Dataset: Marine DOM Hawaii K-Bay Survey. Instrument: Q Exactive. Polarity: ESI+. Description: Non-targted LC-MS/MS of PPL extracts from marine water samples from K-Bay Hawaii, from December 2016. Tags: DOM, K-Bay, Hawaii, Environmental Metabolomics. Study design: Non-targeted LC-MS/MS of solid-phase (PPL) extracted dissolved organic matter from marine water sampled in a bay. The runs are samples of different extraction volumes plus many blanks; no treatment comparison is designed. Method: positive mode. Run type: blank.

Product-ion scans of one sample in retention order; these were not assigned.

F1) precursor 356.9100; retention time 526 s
M/Z|I(rel)
78.9590|2.5
90.9767|100.0
220.9347|78.0
221.9394|2.9
228.8205|2.5
288.9209|32.9

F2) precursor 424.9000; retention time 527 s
M/Z|I(rel)
90.9767|100.0
220.9346|81.2
221.9375|6.2
288.9211|44.3

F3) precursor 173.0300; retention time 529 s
M/Z|I(rel)
97.0075|2.7
99.0033|11.7
100.1121|3.2
122.0192|58.3
128.1433|2.1
132.0035|20.7
150.0142|100.0
151.0180|3.9
173.0300|3.2

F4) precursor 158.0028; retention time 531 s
M/Z|I(rel)
78.9972|9.8
88.9685|2.9
90.9478|3.5
90.9767|9.2
97.0076|43.1
102.0913|8.4
106.9920|44.7
125.0025|100.0
125.9611|3.1
128.9507|14.1
135.9454|6.0
146.9613|9.4
148.0185|3.1
153.9559|4.9

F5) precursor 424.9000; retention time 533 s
M/Z|I(rel)
80.9477|2.8
90.9767|100.0
176.9338|2.8
220.9347|79.0
270.3214|3.8
288.9210|36.2

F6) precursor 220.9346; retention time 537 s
M/Z|I(rel)
90.9767|100.0
91.0543|9.9
119.0491|38.2
135.0442|11.9
163.0387|28.2
163.0755|11.5
174.9848|48.7
175.9838|2.2
178.1227|43.9
198.0005|22.0

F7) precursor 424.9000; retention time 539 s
M/Z|I(rel)
90.9767|100.0
182.9715|2.7
220.9346|69.4
288.9216|46.3
307.1580|3.1
334.3453|2.9

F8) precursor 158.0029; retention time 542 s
M/Z|I(rel)
78.9972|7.9
88.9685|2.2
90.9478|3.2
90.9767|13.3
97.0076|41.3
102.0914|8.0
106.9919|42.0
125.0025|100.0
125.9610|3.6
128.9507|15.4
135.9453|8.6
146.9613|9.7
148.0188|3.9
153.9560|5.7

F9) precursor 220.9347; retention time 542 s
M/Z|I(rel)
90.9767|100.0
91.0541|10.8
119.0492|47.3
135.0442|13.0
163.0391|24.1
163.0752|11.2
174.9850|56.9
178.1226|42.1
198.0009|26.1

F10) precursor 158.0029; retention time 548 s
M/Z|I(rel)
78.9972|8.4
90.9478|3.9
90.9767|14.2
97.0076|42.0
102.0914|11.2
106.9920|42.1
117.9597|2.8
125.0025|100.0
125.9613|3.6
128.9506|15.4
135.9453|7.1
146.9613|10.7
148.0184|3.3
153.9561|5.7

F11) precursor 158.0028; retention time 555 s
M/Z|I(rel)
78.9972|9.7
90.9478|3.7
90.9767|21.0
97.0077|39.6
102.0913|15.7
106.9920|42.9
117.9595|3.3
125.0025|100.0
125.9613|3.8
128.9508|17.4
135.9455|8.1
146.9614|10.9
148.0183|4.0
153.9563|5.9

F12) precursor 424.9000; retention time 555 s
M/Z|I(rel)
90.0204|3.4
90.9767|100.0
220.9347|76.3
284.3287|4.7
288.9216|39.6
308.0288|3.3

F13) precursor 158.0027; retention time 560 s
M/Z|I(rel)
78.9972|8.3
90.9477|3.7
90.9767|28.4
97.0076|36.6
102.0914|20.9
106.9920|42.1
107.9504|3.2
117.9596|5.7
125.0025|100.0
125.9608|4.6
128.9507|16.1
135.9452|7.9
146.9611|11.9
153.9558|6.1

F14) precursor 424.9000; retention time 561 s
M/Z|I(rel)
90.9767|100.0
156.0202|4.2
220.9348|80.4
288.9208|52.4

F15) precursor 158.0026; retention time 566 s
M/Z|I(rel)
78.9972|7.4
90.9767|40.9
97.0076|39.9
102.0914|26.2
106.9920|39.5
107.9506|3.0
117.9594|6.4
125.0026|100.0
125.9611|5.0
128.9508|13.7
135.9449|6.1
146.9614|11.6
153.9559|5.4

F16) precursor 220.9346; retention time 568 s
M/Z|I(rel)
90.9767|100.0
91.0546|11.0
119.0492|43.8
119.0853|3.8
135.0080|2.9
135.0441|15.6
163.0390|36.7
163.0753|18.0
174.9850|27.7
178.1228|50.3
198.0006|12.7

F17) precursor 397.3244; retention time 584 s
M/Z|I(rel)
101.1203|2.8
145.0416|2.9
147.0677|2.5
255.8215|2.7
351.2003|2.4
357.1461|5.2
379.3139|100.0
380.3170|48.1
397.3251|24.0

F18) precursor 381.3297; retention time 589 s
M/Z|I(rel)
87.0442|48.0
129.0479|15.1
145.0430|19.8
225.1063|3.1
363.3202|3.9
381.3300|100.0

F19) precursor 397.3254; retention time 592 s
M/Z|I(rel)
139.9299|2.0
292.8933|2.0
357.1467|2.7
379.3142|100.0
380.3175|46.2
397.3247|38.0

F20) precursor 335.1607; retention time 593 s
M/Z|I(rel)
90.9767|12.9
98.9515|2.4
109.9141|2.7
158.9641|11.9
213.1140|4.6
232.1901|2.6
335.1617|100.0

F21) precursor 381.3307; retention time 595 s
M/Z|I(rel)
87.0441|31.0
129.0478|17.2
131.0280|2.0
145.0425|17.4
193.2121|1.8
229.2767|2.1
289.2093|1.7
338.8239|1.9
347.0366|1.7
357.9576|1.9
362.4069|1.8
363.3180|6.9
365.2975|3.1
381.3301|100.0

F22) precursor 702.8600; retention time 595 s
M/Z|I(rel)
90.9767|35.6
127.8830|2.6
158.9642|53.3
218.8961|2.3
226.9292|4.0
226.9516|100.0
293.8239|4.1
362.9258|14.8
430.9123|3.2
446.8308|2.5
450.3615|2.8
462.8394|2.8
667.8306|2.9
690.6128|3.0

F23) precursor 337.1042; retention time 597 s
M/Z|I(rel)
184.8886|2.3
296.1505|2.9
337.1043|100.0

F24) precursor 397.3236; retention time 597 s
M/Z|I(rel)
145.0423|3.6
274.1375|2.0
357.1469|14.5
379.3140|100.0
380.3171|39.5
397.3244|30.1

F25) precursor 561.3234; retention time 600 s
M/Z|I(rel)
90.9766|3.2
91.9260|1.7
179.9179|1.7
220.9343|1.8
288.9210|3.2
360.8798|1.9
457.2793|3.1
515.3182|19.3
516.3244|8.2
561.3247|100.0

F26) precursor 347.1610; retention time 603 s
M/Z|I(rel)
80.1144|3.1
84.9704|3.9
90.9765|20.9
104.8863|3.6
108.9624|3.7
209.9024|3.6
255.1904|4.0
261.3031|3.9
329.3521|4.2
347.1586|100.0

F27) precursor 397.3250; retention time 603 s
M/Z|I(rel)
91.9280|2.3
117.0908|2.1
145.0430|7.7
357.1470|62.4
379.3139|100.0
379.3623|3.2
380.3169|40.8
397.3233|29.1

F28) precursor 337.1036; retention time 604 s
M/Z|I(rel)
89.0599|8.4
110.1189|4.7
149.0715|5.0
184.8885|25.9
296.1497|37.1
316.3258|4.6
337.1045|100.0

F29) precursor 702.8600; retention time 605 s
M/Z|I(rel)
87.0442|2.4
90.9767|35.9
158.9643|49.0
226.9516|100.0
294.9372|2.7
362.9267|22.3
430.9112|2.5

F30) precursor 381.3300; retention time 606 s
M/Z|I(rel)
87.0442|18.1
88.9167|1.1
91.9262|1.3
129.0479|17.8
131.0275|2.2
145.0428|21.0
146.0433|1.2
327.3867|1.1
340.0365|1.1
347.2871|1.8
363.3186|7.4
364.3233|1.7
365.2988|4.3
381.3299|100.0

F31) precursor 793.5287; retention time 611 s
M/Z|I(rel)
90.9765|4.5
274.2309|3.6
290.7166|3.7
350.3168|3.4
793.5280|100.0

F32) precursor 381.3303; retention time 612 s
M/Z|I(rel)
87.0441|15.8
113.0169|1.1
129.0478|19.4
130.0478|1.0
131.0271|4.4
145.0427|22.4
146.0437|1.4
184.8882|1.4
240.7808|0.9
347.2890|1.4
363.3182|7.2
364.3234|1.6
365.2980|4.3
381.3299|100.0

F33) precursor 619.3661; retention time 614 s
M/Z|I(rel)
83.0387|1.4
117.9941|1.4
131.9871|1.7
274.9796|1.8
338.0165|1.8
510.5065|1.7
515.3193|3.8
573.3618|17.1
574.3653|6.4
619.3662|100.0

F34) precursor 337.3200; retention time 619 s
M/Z|I(rel)
75.9772|1.7
184.8892|19.0
237.0370|2.1
296.1505|19.1
303.3007|2.2
337.3211|100.0

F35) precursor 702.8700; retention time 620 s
M/Z|I(rel)
90.9767|40.4
158.9644|42.2
184.0731|2.2
226.9516|100.0
227.9557|2.6
294.9383|2.8
362.9275|24.9
430.9144|5.9

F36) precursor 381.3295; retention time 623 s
M/Z|I(rel)
87.0442|9.1
113.0168|1.2
129.0479|17.6
131.0271|3.0
145.0428|19.6
146.0434|0.9
147.0218|0.8
184.8895|1.0
347.2883|2.6
363.3181|6.7
364.3223|2.2
365.2994|3.7
366.3019|1.0
381.3297|100.0

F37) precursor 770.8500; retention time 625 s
M/Z|I(rel)
90.9766|35.4
158.9640|45.5
226.9518|100.0
227.9554|2.4
294.9381|3.7
362.9267|25.0
421.2315|2.1
430.9145|11.1

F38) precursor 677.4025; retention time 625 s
M/Z|I(rel)
116.0529|13.5
135.0024|2.1
172.1159|17.1
184.8889|2.5
200.9522|9.5
204.0874|9.6
252.8772|2.3
320.8618|1.7
336.9286|3.1
573.3649|3.4
574.3596|2.0
631.4035|16.1
632.4074|7.4
677.4083|100.0

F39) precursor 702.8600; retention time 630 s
M/Z|I(rel)
90.9767|35.8
158.9641|47.0
226.9516|100.0
227.2009|4.5
227.9556|3.8
294.9385|5.0
362.9265|23.2
430.9133|5.7

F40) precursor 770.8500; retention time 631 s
M/Z|I(rel)
90.9767|34.0
158.9642|43.8
226.9518|100.0
227.9548|4.3
294.9391|2.6
362.9266|22.5
430.9147|9.3

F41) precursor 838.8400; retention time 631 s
M/Z|I(rel)
90.9767|26.9
158.9642|41.1
226.9516|100.0
227.9545|4.6
294.9382|4.6
362.9267|25.3
430.9135|18.6

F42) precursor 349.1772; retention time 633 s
M/Z|I(rel)
90.9768|12.0
151.0966|3.5
264.0195|2.9
349.1787|100.0

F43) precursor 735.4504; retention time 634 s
M/Z|I(rel)
90.9766|5.7
121.8355|1.1
158.9641|4.5
181.8516|1.1
184.8891|1.1
226.9513|9.8
251.2350|1.2
256.7207|1.1
547.4724|1.9
632.4082|1.4
689.4462|11.2
690.4508|5.9
730.5668|1.1
735.4501|100.0

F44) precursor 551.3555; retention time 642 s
M/Z|I(rel)
81.0698|1.2
87.0442|2.3
89.0595|2.1
161.8501|1.2
184.0734|1.6
184.8901|2.1
352.8087|1.5
357.1474|1.8
371.1650|2.3
551.3554|100.0

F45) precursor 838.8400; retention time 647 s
M/Z|I(rel)
87.0442|2.3
90.9766|24.7
158.9642|41.3
226.9516|100.0
227.9546|4.1
294.9388|5.8
362.9259|22.2
430.9142|16.9

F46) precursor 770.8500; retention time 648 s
M/Z|I(rel)
90.9766|36.2
157.1228|2.2
158.9641|53.9
226.9516|100.0
227.9554|2.3
294.9378|5.9
362.9267|20.9
430.9135|11.3

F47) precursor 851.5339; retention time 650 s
M/Z|I(rel)
91.9268|3.1
93.9743|1.7
158.9654|2.4
226.9506|3.2
310.0493|2.4
365.3030|1.9
369.8825|1.8
747.4868|2.2
805.5289|14.8
806.5236|6.0
851.5332|100.0

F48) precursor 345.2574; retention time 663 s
M/Z|I(rel)
90.9766|2.3
100.0756|13.2
107.9670|2.1
156.1384|100.0
157.1421|11.3

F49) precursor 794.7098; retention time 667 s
M/Z|I(rel)
513.4385|46.5
514.4423|16.5
794.7108|100.0

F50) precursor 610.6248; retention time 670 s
M/Z|I(rel)
135.0032|3.9
281.2945|32.0
282.2777|100.0
283.2827|20.5
299.3049|27.2
300.3083|5.2
309.3252|31.2
310.3089|99.2
311.3134|23.0
327.3367|18.4
328.3400|4.9
565.5656|40.9
566.5686|22.6

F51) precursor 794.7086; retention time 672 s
M/Z|I(rel)
513.4385|44.1
514.4419|15.9
794.7108|100.0

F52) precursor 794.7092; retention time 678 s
M/Z|I(rel)
90.9768|2.0
123.0375|1.0
189.9012|1.1
216.9225|1.1
226.9508|1.7
314.8258|1.0
513.4390|49.1
514.4417|18.9
520.5977|1.2
523.6002|1.1
597.7989|1.7
638.4210|1.1
794.7117|100.0

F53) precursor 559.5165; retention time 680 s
M/Z|I(rel)
90.9767|1.6
135.0030|1.8
179.1561|0.7
217.8191|0.9
226.9521|0.9
296.2574|1.0
400.9917|0.7
559.5168|100.0

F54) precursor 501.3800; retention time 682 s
M/Z|I(rel)
90.9767|21.7
129.9875|20.9
158.9643|11.2
162.9978|23.7
172.1149|2.8
226.9522|5.4
228.9559|3.0
230.9859|8.4
298.9698|4.7
320.0563|2.6
327.2139|3.0
357.2862|3.1
435.0574|3.0
501.3789|100.0

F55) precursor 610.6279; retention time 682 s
M/Z|I(rel)
281.2944|33.5
282.2781|100.0
283.2828|23.8
299.3047|24.3
300.3085|6.8
309.3261|33.8
310.3086|93.8
311.3137|25.0
327.3371|20.0
328.3404|7.1
339.1578|9.3
565.5665|37.4
566.5714|23.4

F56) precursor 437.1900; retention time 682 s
M/Z|I(rel)
80.9481|32.2
89.0598|10.1
90.9767|27.2
107.9669|22.3
116.0529|48.6
133.0858|7.5
156.1386|3.7
158.9643|16.7
172.1154|100.0
204.0873|11.6
216.9229|18.8
236.0594|11.4
243.9424|3.7
437.1928|86.6

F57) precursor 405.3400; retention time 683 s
M/Z|I(rel)
83.0857|2.3
91.9275|2.6
135.0029|2.3
142.1591|100.0
167.0861|4.3
184.8891|19.2
252.8766|5.6
360.3250|5.6
405.3407|28.0

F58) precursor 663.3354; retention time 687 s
M/Z|I(rel)
87.0442|14.6
90.9767|3.1
117.0909|3.4
327.0779|3.0
383.1418|6.4
439.2038|10.0
495.2657|17.5
496.2702|6.4
543.3851|12.8
544.3911|3.2
551.3277|10.2
552.3308|3.4
607.3889|6.2
663.3353|100.0

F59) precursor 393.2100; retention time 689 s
M/Z|I(rel)
80.9479|2.3
89.0420|3.9
89.0598|7.6
90.9767|22.9
107.9666|2.2
116.0529|75.4
117.0566|2.2
129.9873|2.1
158.9641|10.9
172.1156|100.0
173.1190|12.2
195.1224|8.4
204.0877|21.2
393.2140|2.3

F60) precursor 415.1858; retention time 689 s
M/Z|I(rel)
80.9480|7.2
107.9230|3.5
116.0529|89.9
119.0856|91.4
120.0893|11.3
125.9250|3.5
154.1332|3.6
172.1154|100.0
173.1189|17.3
276.1628|4.2
312.2552|3.5
398.3073|4.6
403.3326|3.7
415.1877|61.6

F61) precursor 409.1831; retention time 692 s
M/Z|I(rel)
89.0421|4.9
116.0529|78.3
117.0564|5.0
128.1431|2.1
172.1155|100.0
173.1191|13.3
204.0877|23.4
205.0902|2.8

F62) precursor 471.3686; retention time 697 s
M/Z|I(rel)
90.9767|13.9
107.9667|2.9
116.0529|2.8
125.8743|1.9
158.9642|4.0
172.1152|3.4
226.9515|4.3
231.7779|2.2
422.4018|2.0
431.1832|2.8
471.3732|100.0

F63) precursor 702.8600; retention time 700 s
M/Z|I(rel)
87.0444|5.8
90.9767|40.7
158.9643|50.8
226.9518|100.0
227.9550|3.5
294.9378|5.5
362.9266|20.0
430.9146|5.7

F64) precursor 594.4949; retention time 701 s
M/Z|I(rel)
80.9478|8.1
90.9767|10.7
129.9876|11.1
145.1224|100.0
158.9646|8.5
226.9509|5.3
261.8153|5.0
265.9623|7.5
310.3094|19.7
311.3131|34.6
328.3409|7.1
447.3441|8.4
471.3285|4.9
506.4014|5.7

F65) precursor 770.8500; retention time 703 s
M/Z|I(rel)
90.9767|35.0
158.9643|44.3
210.1854|23.4
211.1884|3.4
226.9517|100.0
227.2120|5.8
227.9552|4.8
294.9381|4.2
362.9271|25.2
430.9133|10.3

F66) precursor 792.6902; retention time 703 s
M/Z|I(rel)
80.9480|6.6
90.9768|9.1
130.1594|9.8
158.9643|9.2
162.9970|1.7
216.9233|7.2
226.9516|14.6
352.8975|6.2
465.3918|1.7
511.4227|23.1
512.4271|3.2
513.4377|24.6
514.4453|6.4
792.6960|100.0

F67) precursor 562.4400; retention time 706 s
M/Z|I(rel)
90.9767|60.5
158.9643|48.8
184.8872|4.9
226.9520|19.4
320.2198|6.6
427.2127|32.5
517.2551|5.7
525.9731|5.4
562.4432|100.0

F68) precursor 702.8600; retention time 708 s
M/Z|I(rel)
87.0442|3.3
90.9767|36.1
158.9642|49.3
226.9517|100.0
227.9545|3.4
294.9374|5.0
362.9266|19.9
430.9126|3.7

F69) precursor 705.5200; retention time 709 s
M/Z|I(rel)
90.9767|8.6
105.1037|1.9
129.9744|1.6
129.9878|10.2
158.9640|1.9
162.9983|7.1
226.9517|9.4
230.9864|3.4
249.2219|1.7
265.9630|10.8
298.9728|8.2
663.4587|2.2
705.5129|100.0

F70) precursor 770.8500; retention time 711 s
M/Z|I(rel)
90.9767|32.8
158.9642|43.1
226.9516|100.0
227.9561|4.6
294.9395|5.0
362.9264|22.3
430.9148|10.5

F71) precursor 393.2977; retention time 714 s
M/Z|I(rel)
87.9772|5.4
89.0598|14.9
90.9767|48.7
116.0530|50.5
129.9872|5.2
158.9641|24.6
172.1156|52.4
173.1184|6.7
190.0200|4.7
195.1227|6.4
204.0883|4.7
263.1045|4.0
263.7998|4.4
393.2970|100.0

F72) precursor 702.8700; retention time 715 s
M/Z|I(rel)
87.0443|2.9
90.9767|39.3
158.9643|49.1
226.9518|100.0
227.9550|4.6
294.9385|4.7
362.9268|18.8
430.9133|5.2

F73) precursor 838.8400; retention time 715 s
M/Z|I(rel)
87.0441|8.1
90.9767|26.4
158.9643|41.8
226.9517|100.0
227.9553|3.4
294.9375|4.3
362.9263|24.3
430.9135|18.1

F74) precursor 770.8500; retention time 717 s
M/Z|I(rel)
90.9767|31.4
158.9642|44.4
226.9518|100.0
227.9554|6.3
294.9384|5.8
362.9259|23.6
430.9141|11.2

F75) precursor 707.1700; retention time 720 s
M/Z|I(rel)
91.9268|6.4
95.0100|5.4
96.0560|5.6
101.0710|27.2
162.9983|12.2
226.9521|8.0
230.9870|11.9
298.9727|13.8
302.2409|6.1
495.2648|34.5
551.3245|11.5
663.4497|7.2
707.1694|100.0

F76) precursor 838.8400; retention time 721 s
M/Z|I(rel)
87.0442|9.5
90.9767|27.1
158.9642|39.9
226.9518|100.0
294.9392|4.0
362.9265|25.6
430.9139|17.7

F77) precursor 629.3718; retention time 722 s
M/Z|I(rel)
87.0440|3.2
90.9766|31.5
91.0577|4.3
113.9352|3.3
158.9645|26.6
210.9472|4.5
226.9515|17.5
355.0693|5.6
356.0702|4.5
357.1510|6.7
361.0270|3.7
629.3735|100.0

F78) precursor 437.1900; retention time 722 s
M/Z|I(rel)
80.9480|12.9
87.9768|5.2
89.0596|4.8
90.9765|17.9
104.0086|3.3
107.9667|9.5
133.0858|3.2
147.0141|3.7
158.9640|4.2
216.9229|9.8
226.9515|2.7
233.0260|11.6
239.1499|2.8
437.1930|100.0

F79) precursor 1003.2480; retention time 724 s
M/Z|I(rel)
90.9768|6.7
91.0574|13.5
93.0539|5.3
158.9643|4.8
226.9522|14.5
285.0092|5.8
287.0072|6.3
301.0589|4.6
355.0690|5.1
357.0706|4.6
359.0277|5.0
360.0295|4.6
361.0304|4.8
1003.2448|100.0

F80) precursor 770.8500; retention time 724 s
M/Z|I(rel)
90.9767|31.5
158.9642|48.7
226.9517|100.0
227.9555|4.9
294.9382|3.4
362.9267|22.0
430.9141|10.9

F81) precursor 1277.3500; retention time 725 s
M/Z|I(rel)
91.0574|70.5
149.0453|18.6
167.0554|68.1
225.0430|52.9
226.9519|16.8
239.0951|91.9
240.0958|18.8
285.0102|23.1
299.0611|100.0
300.0615|37.8
355.0695|57.2
356.0711|27.2
359.0288|46.1
429.0904|19.9

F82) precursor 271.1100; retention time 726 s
M/Z|I(rel)
90.9769|4.1
124.0871|6.8
126.0857|3.5
135.0030|100.0
148.0865|7.7
162.9986|28.3
184.8885|5.9
213.1131|4.5
225.1098|8.2
230.0938|3.9
230.1407|77.0
231.1245|27.5
254.2471|25.6
261.1225|3.4

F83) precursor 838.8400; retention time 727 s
M/Z|I(rel)
87.0443|5.0
90.9767|28.1
158.9642|43.0
226.9517|100.0
227.9546|3.6
294.9381|6.1
362.9266|27.0
430.9143|21.9
498.9015|3.2

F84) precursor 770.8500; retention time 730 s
M/Z|I(rel)
90.9767|31.8
158.9642|48.3
226.9517|100.0
227.9552|3.6
294.9389|4.6
362.9266|23.8
363.9299|2.2
430.9131|12.0

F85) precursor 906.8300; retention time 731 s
M/Z|I(rel)
90.9767|26.0
91.0574|6.2
158.9642|39.2
226.9517|100.0
227.9554|4.6
239.0957|4.4
294.9378|3.4
299.0612|3.6
355.0689|3.8
359.0290|4.2
362.9264|23.3
430.9139|20.9

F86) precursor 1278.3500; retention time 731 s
M/Z|I(rel)
91.0574|68.8
167.0555|56.8
221.0836|21.6
225.0431|46.3
226.9519|31.7
239.0950|73.3
285.0095|26.5
299.0612|100.0
300.0618|34.5
301.0594|23.8
355.0698|55.2
356.0709|27.8
359.0291|40.2
360.0280|18.9

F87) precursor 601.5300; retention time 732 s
M/Z|I(rel)
90.9766|6.8
98.0810|1.5
107.9673|2.0
158.9645|3.6
162.9981|3.3
176.1311|1.5
226.9516|1.7
230.9825|1.6
243.9424|2.4
320.2566|11.2
601.5298|100.0

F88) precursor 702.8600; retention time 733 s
M/Z|I(rel)
87.0443|2.6
90.9767|40.3
158.9642|53.5
226.9517|100.0
227.9547|3.6
294.9391|5.1
362.9265|21.0
430.9140|4.5

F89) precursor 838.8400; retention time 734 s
M/Z|I(rel)
87.0442|4.6
90.9767|25.2
158.9642|39.2
226.9517|100.0
227.9551|4.3
294.9376|4.6
362.9263|26.9
430.9140|21.7
431.9170|2.3

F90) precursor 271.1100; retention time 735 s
M/Z|I(rel)
90.9768|5.4
91.9288|5.0
124.0873|7.4
135.0029|100.0
148.0867|14.6
149.0712|17.1
162.9981|35.3
184.8888|15.4
225.1104|9.2
230.0894|4.5
230.1401|89.0
231.1229|33.8
238.1804|4.0
254.2481|18.5

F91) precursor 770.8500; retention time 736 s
M/Z|I(rel)
90.9767|33.9
158.9643|49.0
226.9517|100.0
227.9553|4.3
294.9373|5.7
362.9267|22.9
430.9146|10.3
